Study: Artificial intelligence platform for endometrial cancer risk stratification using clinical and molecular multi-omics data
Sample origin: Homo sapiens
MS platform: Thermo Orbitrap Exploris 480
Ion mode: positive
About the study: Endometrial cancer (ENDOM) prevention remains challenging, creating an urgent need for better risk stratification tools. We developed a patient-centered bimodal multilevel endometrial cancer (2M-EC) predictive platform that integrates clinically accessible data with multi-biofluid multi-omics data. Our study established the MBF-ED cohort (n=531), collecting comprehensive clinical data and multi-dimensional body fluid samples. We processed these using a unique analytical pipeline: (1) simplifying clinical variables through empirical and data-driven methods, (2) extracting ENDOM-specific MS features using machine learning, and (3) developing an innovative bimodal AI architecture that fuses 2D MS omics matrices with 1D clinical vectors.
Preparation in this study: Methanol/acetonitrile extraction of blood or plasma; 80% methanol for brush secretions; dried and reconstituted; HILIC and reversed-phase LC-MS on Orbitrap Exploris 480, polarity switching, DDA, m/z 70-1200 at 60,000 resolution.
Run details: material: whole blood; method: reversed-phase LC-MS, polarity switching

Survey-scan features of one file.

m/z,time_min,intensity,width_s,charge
119.019,0.06,1.1e6,3,-
70.013,0.23,1.2e6,5,-
70.013,0.27,1.2e6,3,-
81.070,0.29,1.1e6,7,-
88.023,0.30,5.0e5,13,-
70.013,0.31,1.0e6,3,-
70.013,0.37,1.2e6,3,-
72.937,0.48,7.2e5,5,-
88.023,0.55,2.3e6,2,-
71.029,0.55,2.0e6,3,-
420.970,0.55,1.3e6,3,-
70.013,0.56,5.8e6,3,-
256.965,0.56,5.6e6,3,-
158.012,0.56,4.8e6,3,-
177.007,0.56,4.6e6,3,-
177.043,0.56,4.1e6,3,-
290.948,0.56,4.0e6,3,-
158.996,0.56,3.6e6,3,-
338.968,0.56,3.6e6,2,-
292.986,0.56,3.6e6,2,-
159.033,0.56,3.4e6,3,-
97.991,0.56,3.0e6,3,-
134.996,0.56,1.8e6,3,-
272.937,0.56,1.6e6,2,-
354.940,0.56,1.2e6,3,-
90.948,0.56,1.1e6,3,-
90.526,0.56,9.8e5,3,-
195.018,0.56,8.3e5,3,-
159.008,0.56,7.2e5,3,-
87.004,0.56,7.1e5,2,-
79.520,0.56,7.0e5,3,-
81.014,0.56,6.3e5,2,-
278.968,0.56,4.9e5,3,-
322.990,0.57,5.1e6,3,1
240.987,0.57,5.0e6,3,-
401.009,0.57,3.3e6,3,-
358.999,0.57,3.2e6,3,-
341.000,0.57,2.3e6,4,-
340.988,0.57,2.3e6,3,-
382.998,0.57,2.0e6,3,-
72.937,0.57,1.5e6,3,-
297.986,0.57,1.3e6,2,-
319.055,0.57,1.3e6,3,-
102.968,0.57,1.1e6,3,-
422.991,0.57,8.5e5,3,-
356.961,0.57,6.7e5,3,-
72.028,0.58,5.8e6,3,-
225.009,0.58,4.4e6,3,-
283.000,0.58,3.8e6,3,-
467.022,0.58,3.6e6,3,-
266.036,0.58,3.4e6,3,-
71.530,0.58,3.4e6,3,-
301.010,0.58,2.6e6,3,-
285.067,0.58,2.6e6,4,-
468.023,0.58,2.2e6,3,-
219.020,0.58,2.0e6,3,-
485.032,0.58,1.5e6,3,-
265.026,0.58,1.3e6,3,-
221.016,0.58,1.2e6,3,-
227.006,0.58,1.1e6,3,-
267.037,0.58,1.1e6,3,-
465.002,0.58,9.4e5,3,-
285.009,0.58,9.2e5,3,-
175.045,0.58,8.5e5,3,-
407.013,0.59,6.6e6,3,-
408.015,0.59,3.7e6,3,-
409.011,0.59,3.5e6,3,-
83.037,0.59,3.3e6,4,-
186.079,0.59,2.4e6,5,-
443.022,0.59,2.3e6,3,-
449.024,0.59,1.9e6,3,-
202.092,0.59,1.8e6,4,-
410.012,0.59,1.6e6,3,-
185.082,0.59,1.6e6,4,-
283.012,0.59,1.5e6,3,-
450.025,0.59,1.3e6,3,-
204.054,0.59,9.0e5,2,-
203.113,0.60,6.6e6,4,1
82.998,0.60,5.4e6,4,-
162.030,0.60,5.4e6,5,1
202.056,0.60,5.1e6,5,-
80.034,0.60,4.9e6,4,-
83.536,0.60,4.4e6,5,-
404.991,0.60,3.5e6,3,-
431.005,0.60,2.8e6,3,-
349.002,0.60,2.7e6,3,-
529.010,0.60,2.5e6,3,-
118.035,0.60,2.4e6,5,-
73.532,0.60,2.3e6,3,-
183.012,0.60,2.3e6,4,-
653.018,0.60,2.3e6,3,-
165.001,0.60,2.1e6,3,-
491.017,0.60,1.9e6,3,-
221.124,0.60,1.2e6,3,-
159.050,0.60,1.1e6,4,-
504.991,0.60,1.1e6,4,-
182.066,0.60,1.1e6,3,-
167.048,0.60,1.1e6,3,-
84.995,0.60,1.0e6,3,-
91.542,0.60,1.0e6,5,-
140.056,0.60,9.6e5,4,-
215.113,0.60,5.7e5,3,-
593.015,0.61,4.6e6,3,-
486.993,0.61,4.5e6,3,1
799.031,0.61,3.7e6,3,-
733.003,0.61,3.2e6,3,-
444.982,0.61,3.0e6,2,-
123.040,0.61,2.8e6,4,-
71.531,0.61,2.7e6,3,-
571.020,0.61,2.4e6,3,-
608.989,0.61,2.3e6,2,-
362.979,0.61,1.3e6,3,-
117.040,0.61,1.1e6,3,-
92.040,0.61,7.3e5,3,-
364.976,0.61,6.0e5,5,-
233.087,0.61,4.9e5,3,-
120.966,0.63,5.6e6,3,-
136.940,0.63,5.0e6,2,-
300.946,0.63,5.0e6,2,-
577.015,0.63,3.1e6,4,-
191.077,0.63,3.1e6,4,-
218.943,0.63,2.9e6,2,-
815.007,0.63,2.6e6,3,-
177.061,0.63,1.6e6,2,-
383.012,0.64,1.9e6,5,-
133.097,0.65,3.7e6,3,-
115.087,0.65,2.8e6,3,-
169.095,0.65,2.5e6,4,-
934.050,0.65,2.3e6,3,-
779.016,0.65,1.6e6,3,-
261.131,0.65,8.6e5,24,-
792.988,0.66,6.8e6,3,-
576.017,0.66,6.0e6,4,-
156.077,0.66,5.1e6,3,-
573.011,0.66,4.3e6,3,-
773.006,0.66,2.1e6,3,-
638.998,0.66,1.8e6,3,-
70.065,0.66,1.7e6,3,-
478.993,0.67,6.7e6,3,-
142.948,0.67,3.2e6,3,-
192.024,0.67,1.3e6,3,-
180.904,0.68,5.5e6,5,-
512.908,0.68,4.0e6,3,-
592.858,0.68,3.9e6,2,-
594.855,0.68,3.7e6,2,-
652.813,0.68,3.5e6,2,-
578.881,0.68,3.3e6,2,-
572.866,0.68,3.1e6,2,-
570.870,0.68,2.7e6,2,-
588.839,0.68,2.7e6,2,-
710.771,0.68,2.6e6,3,-
528.881,0.68,2.6e6,3,-
636.840,0.68,2.4e6,2,-
514.904,0.68,2.4e6,3,-
530.879,0.68,2.4e6,3,-
668.787,0.68,2.2e6,2,-
610.829,0.68,2.1e6,3,-
608.831,0.68,2.1e6,3,-
586.840,0.68,1.9e6,3,-
594.910,0.68,1.7e6,3,-
646.796,0.68,1.6e6,3,-
196.878,0.68,1.5e6,8,-
596.852,0.68,1.3e6,2,-
610.884,0.68,1.1e6,4,-
652.867,0.68,9.6e5,4,-
272.795,0.69,4.0e6,2,-
198.862,0.69,3.4e6,3,-
414.754,0.69,2.9e6,3,-
396.783,0.69,2.6e6,2,-
116.891,0.69,2.5e6,3,-
428.730,0.69,2.5e6,3,-
278.868,0.69,2.4e6,3,-
258.818,0.69,2.3e6,2,-
294.842,0.69,2.2e6,3,-
554.716,0.69,1.6e6,3,-
430.727,0.69,1.5e6,3,-
214.836,0.69,1.4e6,3,-
212.839,0.69,1.3e6,3,-
100.917,0.69,1.1e6,3,-
596.908,0.69,9.2e5,3,-
538.950,0.69,9.2e5,4,-
670.840,0.69,7.6e5,3,-
682.766,0.69,6.4e5,7,-
238.881,0.70,6.6e6,3,-
262.926,0.70,5.5e6,3,-
252.858,0.70,3.8e6,3,-
436.801,0.70,3.7e6,3,-
254.855,0.70,2.8e6,3,-
280.865,0.70,2.5e6,3,-
452.775,0.70,2.5e6,3,-
420.827,0.70,2.4e6,3,-
434.804,0.70,2.4e6,3,-
169.986,0.70,2.4e6,9,-
494.760,0.70,2.4e6,3,-
296.839,0.70,2.2e6,3,-
418.830,0.70,2.2e6,3,-
552.718,0.70,2.0e6,3,-
438.798,0.70,1.9e6,3,-
444.871,0.70,1.7e6,3,-
162.951,0.70,1.7e6,3,-
